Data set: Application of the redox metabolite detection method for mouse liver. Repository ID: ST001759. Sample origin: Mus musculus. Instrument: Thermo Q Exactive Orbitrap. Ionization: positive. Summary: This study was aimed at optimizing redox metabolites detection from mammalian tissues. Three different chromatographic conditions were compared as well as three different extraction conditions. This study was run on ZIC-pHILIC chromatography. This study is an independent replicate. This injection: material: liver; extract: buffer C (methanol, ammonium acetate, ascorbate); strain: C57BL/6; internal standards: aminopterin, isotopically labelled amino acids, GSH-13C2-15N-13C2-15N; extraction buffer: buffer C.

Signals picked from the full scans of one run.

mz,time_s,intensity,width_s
197.054,156,1.3e5,15
240.180,156,1.2e5,13
212.149,156,8.1e4,12
256.055,156,6.9e4,16
90.091,156,5.3e4,21
332.999,156,4.8e4,16
212.212,156,3.6e4,12
820.738,157,8.1e4,36
265.180,157,4.8e4,12
163.087,159,1.6e5,13
796.737,159,6.7e4,140
712.644,159,4.9e4,10
901.804,159,4.8e4,13
877.804,160,1.2e5,138
167.082,160,9.1e4,12
155.107,160,6.1e4,36
810.753,160,5.7e4,132
533.387,160,5.4e4,193
194.175,160,4.6e4,29
254.075,162,1.4e5,16
874.785,162,1.0e5,137
851.788,162,7.6e4,119
879.818,162,7.1e4,146
181.026,162,5.9e4,10
159.138,162,5.7e4,38
360.977,162,5.3e4,196
782.721,162,4.9e4,15
449.294,162,4.2e4,21
221.036,163,1.0e5,21
193.042,163,8.8e4,23
849.772,163,5.6e4,135
269.226,163,4.6e4,11
229.236,163,4.0e4,19
169.134,163,3.8e4,9
255.065,165,2.4e5,14
211.180,165,1.3e5,72
400.254,165,5.4e4,23
253.082,165,5.1e4,9
141.091,165,4.1e4,27
229.154,166,9.0e4,77
354.285,166,5.9e4,27
151.112,166,4.5e4,27
404.128,168,5.5e4,14
159.157,168,4.9e4,26
258.070,169,5.7e4,21
427.117,169,3.9e4,14
308.280,169,3.8e4,9
256.073,171,1.3e5,33
269.095,171,1.0e5,21
402.131,172,1.5e5,23
217.155,172,6.1e4,15
295.165,172,6.0e4,21
424.113,172,5.2e4,12
144.113,172,3.7e4,9
251.124,174,2.6e5,15
228.048,174,7.8e4,26
110.024,174,6.8e4,17
452.108,174,5.5e4,23
173.201,174,5.3e4,99
74.098,174,4.6e4,15
107.070,174,4.5e4,32
442.295,174,4.4e4,17
247.227,175,3.1e4,11
298.097,177,9.3e4,17
196.155,177,4.6e4,12
862.784,177,4.5e4,11
183.102,177,3.6e4,15
206.066,178,1.3e5,12
422.098,178,7.4e4,24
74.098,178,7.2e4,92
433.126,178,5.3e4,29
436.160,178,5.2e4,24
116.071,178,5.2e4,8
158.081,178,4.5e4,14
901.803,180,4.4e4,17
211.169,180,4.2e4,15
190.050,181,7.1e4,148
192.069,181,5.1e4,14
186.197,181,4.8e4,21
182.190,181,4.3e4,173
782.722,181,3.5e4,12
74.099,183,5.0e4,12
115.123,184,3.4e4,9
102.055,186,8.8e4,16
327.078,186,6.6e4,386
369.351,186,6.5e4,58
408.368,186,5.8e4,122
155.082,186,5.3e4,27
72.081,186,4.7e4,172
169.108,186,4.5e4,20
822.754,187,1.1e5,150
358.980,187,9.0e4,202
546.464,187,6.5e4,45
712.644,187,6.0e4,122
611.184,187,5.3e4,41
84.509,187,4.9e4,12
177.055,187,4.4e4,30
332.999,187,4.2e4,175
125.096,187,3.8e4,12
464.373,189,2.3e5,178
304.212,189,1.6e5,15
247.107,189,1.1e5,16
864.799,189,6.6e4,129
449.294,189,5.8e4,33
229.199,189,3.9e4,13
403.305,190,1.2e5,167
836.768,190,8.2e4,49
159.149,190,6.5e4,80
512.416,190,6.4e4,50
463.147,190,5.6e4,10
768.706,190,5.4e4,29
294.170,190,5.4e4,12
229.235,190,5.3e4,10
240.142,190,3.8e4,30
80.049,192,2.0e5,13
492.405,192,1.5e5,179
119.060,192,1.2e5,9
253.191,192,1.1e5,19
628.551,192,7.4e4,105
169.170,192,7.1e4,122
364.342,192,6.8e4,39
109.101,192,6.3e4,26
752.514,192,6.1e4,16
154.098,192,6.1e4,21
852.797,192,6.0e4,124
862.784,192,5.8e4,101
90.091,192,5.6e4,59
614.483,192,4.9e4,170
904.831,193,1.7e5,146
438.379,193,1.2e5,72
573.492,193,1.1e5,172
656.582,193,8.9e4,163
900.801,193,7.7e4,141
468.389,193,7.4e4,125
170.118,193,7.2e4,22
809.741,193,6.6e4,19
305.161,193,6.1e4,18
460.074,193,6.0e4,9
305.303,193,5.9e4,47
173.119,193,5.4e4,102
233.175,193,5.3e4,178
256.263,193,5.1e4,188
232.169,193,4.8e4,15
488.301,193,4.4e4,53
155.118,193,4.2e4,41
136.039,195,1.6e5,12
415.042,195,1.6e5,304
305.268,195,8.9e4,75
78.034,195,8.5e4,15
206.048,195,8.0e4,29
113.060,195,7.8e4,60
824.768,195,7.6e4,51
244.154,195,7.4e4,21
164.082,195,7.1e4,15
253.083,195,6.2e4,7
834.754,195,5.6e4,119
410.186,195,5.4e4,16
400.306,195,5.3e4,39
157.134,195,5.2e4,160
214.253,195,5.1e4,32
111.092,195,4.8e4,33
103.956,195,4.6e4,68
139.112,195,4.2e4,42
550.218,195,3.8e4,32
170.093,196,1.9e5,15
203.139,196,1.2e5,19
476.395,196,1.0e5,99
175.048,196,9.6e4,12
875.788,196,7.2e4,125
654.566,196,6.2e4,33
236.060,196,5.0e4,191
107.070,196,4.7e4,56
302.196,198,7.1e4,17
238.094,198,5.0e4,11
333.300,198,4.6e4,15
177.066,198,4.4e4,13
226.098,198,4.1e4,18
118.069,198,3.8e4,8
251.090,199,1.9e5,20
146.081,199,1.1e5,19
171.100,199,7.4e4,214
253.180,199,5.9e4,21
250.188,199,5.6e4,12
932.859,199,5.4e4,122
334.338,199,4.4e4,29
129.102,199,3.9e4,17
280.162,199,3.9e4,65
414.095,199,3.8e4,14
123.052,201,2.5e5,5
144.066,201,1.2e5,27
176.038,201,9.6e4,14
171.186,201,8.2e4,50
290.160,201,7.7e4,14
233.150,201,6.7e4,32
233.092,201,6.3e4,17
354.067,201,6.1e4,14
229.235,201,5.0e4,154
476.322,201,4.3e4,92
126.055,201,3.9e4,38
145.986,201,3.8e4,9
167.154,201,3.5e4,6
184.074,201,3.4e4,11
198.113,201,3.4e4,11
226.144,202,1.5e5,20
161.092,202,1.2e5,21
269.095,202,1.1e5,20
250.083,202,7.4e4,8
188.092,202,7.1e4,21
319.284,202,2.9e4,6
253.118,207,6.7e4,35
149.014,207,3.2e4,14
427.117,208,2.5e5,18
178.123,208,1.5e5,95
116.071,208,1.2e5,15
290.196,208,8.7e4,20
846.753,208,4.8e4,65
139.075,208,4.0e4,21
792.706,208,3.9e4,21
156.991,208,3.0e4,14
279.180,208,2.8e4,11
838.782,210,4.3e4,80
234.918,210,4.2e4,50
193.159,211,3.1e4,17
339.264,213,9.7e4,178
147.077,213,5.9e4,18
165.114,213,4.6e4,148
740.675,213,3.6e4,72
242.223,213,3.6e4,20
425.364,213,3.0e4,12
410.186,213,2.6e4,14
407.269,214,2.6e5,212
876.800,214,1.8e5,140
437.345,214,1.1e5,205
435.300,214,6.7e4,160
140.082,214,6.5e4,17
928.832,214,4.6e4,92
125.096,214,4.3e4,53
130.098,214,4.2e4,39
186.197,214,3.2e4,14
156.040,216,2.0e5,15
271.074,216,1.5e5,17
448.290,216,1.4e5,227
199.046,216,7.2e4,17
808.738,216,7.0e4,144
156.138,216,6.3e4,199
139.098,216,5.2e4,38
319.138,216,5.0e4,20
138.103,216,3.5e4,20
473.103,216,2.9e4,17
616.478,216,2.9e4,18
848.769,217,9.8e4,140
253.054,217,5.9e4,14
200.165,217,4.9e4,142
278.269,217,4.1e4,27
234.134,217,3.5e4,24
789.617,217,3.3e4,20
236.113,217,3.1e4,17
907.771,217,2.6e4,12
231.134,219,9.2e4,21
408.273,219,8.1e4,209
306.112,219,5.5e4,21
768.705,219,3.9e4,75
766.690,219,3.5e4,63
629.554,219,3.0e4,21
833.587,219,3.0e4,26
710.628,219,2.6e4,17
192.168,220,6.4e4,211
208.191,220,4.0e4,93
378.358,220,3.9e4,8
797.741,220,3.9e4,17
115.123,220,3.5e4,36
872.768,220,3.2e4,18
769.557,220,2.9e4,12
127.098,220,2.7e4,11
169.134,222,3.1e4,20
185.092,223,9.2e4,21
399.127,223,5.6e4,23
370.432,223,4.0e4,78
685.203,223,3.2e4,32
158.190,223,3.0e4,21
152.118,223,2.9e4,11
355.284,225,5.5e4,80
795.725,225,4.0e4,42
224.059,225,3.9e4,11
377.145,226,2.6e5,21
297.144,226,2.4e5,29
142.086,226,1.7e5,18
905.835,226,8.3e4,144
275.258,226,4.5e4,172
357.283,226,3.9e4,21
250.188,226,3.5e4,42
226.098,226,3.5e4,36
124.039,226,3.2e4,14
317.149,226,3.1e4,9
74.060,226,2.8e4,18
169.061,228,6.4e4,24
601.523,228,4.5e4,75
902.817,229,2.3e5,142
850.784,229,1.2e5,134
127.087,229,1.1e5,20
155.082,229,8.2e4,17
931.851,229,8.1e4,139
901.804,229,5.3e4,95
251.047,229,5.1e4,134
452.395,229,5.0e4,20
113.071,229,5.0e4,23
510.311,229,4.1e4,145
489.361,229,3.9e4,21
85.028,229,3.8e4,15
792.706,229,3.8e4,51
496.421,229,3.5e4,18
122.060,229,3.3e4,32
277.237,229,3.0e4,14
191.128,229,2.5e4,15
329.159,229,2.4e4,12
240.102,231,1.7e5,17
730.167,231,1.2e5,33
878.814,231,1.1e5,142
257.077,231,1.0e5,18
173.165,231,7.5e4,220
794.722,231,6.7e4,134
906.844,231,6.1e4,126
821.741,231,5.4e4,48
358.201,231,4.3e4,56
137.071,231,4.3e4,17
449.294,231,4.0e4,21
520.436,231,4.0e4,136
298.148,231,3.9e4,18
185.165,231,3.7e4,110
797.741,231,3.5e4,35
244.933,231,3.5e4,51
168.138,231,3.3e4,36
293.196,231,3.0e4,17
118.123,232,1.2e5,17
232.167,232,5.8e4,20
131.034,232,4.8e4,12
173.081,232,3.2e4,8
663.454,232,2.7e4,12
232.142,234,8.1e4,18
269.161,234,6.4e4,29
825.773,234,4.5e4,36
132.102,234,3.8e4,77
232.138,234,3.7e4,18
153.128,234,3.5e4,14
232.150,235,8.8e4,9
334.338,235,3.7e4,30
319.284,235,3.5e4,121
752.514,235,3.0e4,8
128.071,237,3.9e4,18
168.946,237,2.8e4,11
212.103,238,2.6e5,29
219.134,238,1.2e5,44
144.928,238,7.7e4,93
355.117,238,5.2e4,152
118.086,238,4.4e4,72
143.082,238,4.1e4,20
332.207,238,3.8e4,32
759.221,238,3.6e4,9
336.105,238,3.5e4,77
99.055,238,3.2e4,27
288.253,238,2.5e4,9
237.170,240,5.0e4,181
265.180,240,4.1e4,44
252.159,240,4.0e4,39
425.364,240,2.9e4,14
225.196,240,2.6e4,11
410.186,241,2.9e4,21
336.311,243,7.5e4,212
109.101,243,5.0e4,50
242.284,243,2.9e4,36
189.123,244,1.4e5,39
226.159,244,3.6e4,41
193.159,244,3.1e4,11
357.283,244,3.1e4,17
213.106,244,3.0e4,6
930.848,246,1.4e5,137
253.093,246,2.6e4,8
898.782,246,2.3e4,14
268.104,247,1.4e5,27
262.176,247,6.6e4,20
199.108,247,4.4e4,21
929.834,247,3.1e4,14
405.300,247,2.8e4,23
245.113,249,1.4e5,23
260.160,249,8.3e4,33
296.135,249,8.0e4,17
290.196,249,5.6e4,27
362.211,249,5.0e4,125
130.098,249,3.5e4,12
489.361,249,3.5e4,47
256.091,249,3.0e4,12
138.091,249,2.8e4,24
273.059,250,8.0e4,18
148.025,250,7.1e4,178
305.171,250,3.6e4,45
229.199,250,3.3e4,36
191.068,250,2.9e4,14
432.386,250,2.7e4,15
473.103,250,2.3e4,14
210.043,252,9.3e4,21
